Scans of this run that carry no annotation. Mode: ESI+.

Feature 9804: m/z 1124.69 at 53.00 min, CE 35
strong (>30%): 1066.55
medium (5-30%): 995.50 1106.61
weak (<5%): 864.73 899.65 1038.61 1067.65 1096.59

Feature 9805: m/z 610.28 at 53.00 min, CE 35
strong (>30%): 397.20 398.19 448.19 449.18 578.26
medium (5-30%): 195.15 196.14 236.11 365.23 366.20 368.16 369.23 436.16 437.15 577.14
weak (<5%): 174.17 237.32 349.22 404.18 435.28 592.29 593.17

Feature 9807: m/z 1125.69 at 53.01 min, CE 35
strong (>30%): 1067.57
medium (5-30%): 996.60 1066.53 1106.70 1107.62
weak (<5%): 864.68 865.54 995.58 1038.55 1039.56 1063.77 1068.52 1097.44

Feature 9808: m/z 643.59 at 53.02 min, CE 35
strong (>30%): 431.04 625.22
medium (5-30%): 321.53 328.42 415.17 478.34 479.33 519.82 557.67 583.38 585.63 599.19 615.51 626.38
weak (<5%): 195.12 413.03 432.11 443.19 450.26 506.45 567.41 572.64

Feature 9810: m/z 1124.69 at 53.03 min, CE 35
strong (>30%): 1066.62
medium (5-30%): 995.65 1065.87 1106.60
weak (<5%): 863.47 864.60 898.93 899.58 949.64 994.71 1038.62 1062.56 1067.63 1096.60

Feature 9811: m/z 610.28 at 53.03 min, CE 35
strong (>30%): 397.20 398.20 448.21 449.21
medium (5-30%): 195.15 236.24 365.26 366.24 368.22 369.19 436.15 437.15 577.19 578.19
weak (<5%): 174.10 192.26 196.15 224.28 237.15 434.20 592.29 593.33

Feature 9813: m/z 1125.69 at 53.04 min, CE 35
strong (>30%): 1067.58 1107.59
medium (5-30%): 996.68 1066.82
weak (<5%): 864.60 865.57 900.61 950.58 995.57 1039.61 1063.76 1065.90 1068.72 1097.61

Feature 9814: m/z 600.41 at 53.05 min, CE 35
strong (>30%): 221.18 420.26 508.37 582.39
medium (5-30%): 207.14 208.26 219.49 222.25 223.24 233.22 249.31 299.27 366.29 391.32 392.33 414.23 419.23 432.29 507.57 542.33 544.21 564.36

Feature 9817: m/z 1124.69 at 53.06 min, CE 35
strong (>30%): 1066.51
medium (5-30%): 995.44 1106.59
weak (<5%): 863.54 864.55 949.63 1038.59 1062.80 1067.58 1096.55

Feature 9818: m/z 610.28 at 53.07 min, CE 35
strong (>30%): 397.19 398.26 448.17 449.17
medium (5-30%): 195.13 236.23 366.31 368.19 369.19 436.19 437.19 578.19
weak (<5%): 196.21 237.30 335.53 365.27 381.16 414.32 435.17 561.27 592.30 593.38

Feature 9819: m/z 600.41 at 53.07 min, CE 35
strong (>30%): 221.25 508.35 582.45
medium (5-30%): 195.25 209.31 222.20 225.08 247.13 251.41 252.25 299.31 300.19 366.21 378.40 391.39 392.32 419.12 420.41 432.48 507.25 544.48 581.62

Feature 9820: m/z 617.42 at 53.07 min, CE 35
strong (>30%): 599.28
medium (5-30%): 214.85 221.26 223.20 233.28 291.49 405.14 431.23 525.46 559.20 581.38
weak (<5%): 273.12 300.27 369.21 373.91 391.42 418.47 498.53 524.34 563.51 571.78 576.59

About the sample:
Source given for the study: Spinacia oleracea
Acquired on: LTQ-FT (Thermo Fisher Scientific)
This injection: tissue: leaf; organism: Spinacia oleracea; cultivar: Nihon
Dataset: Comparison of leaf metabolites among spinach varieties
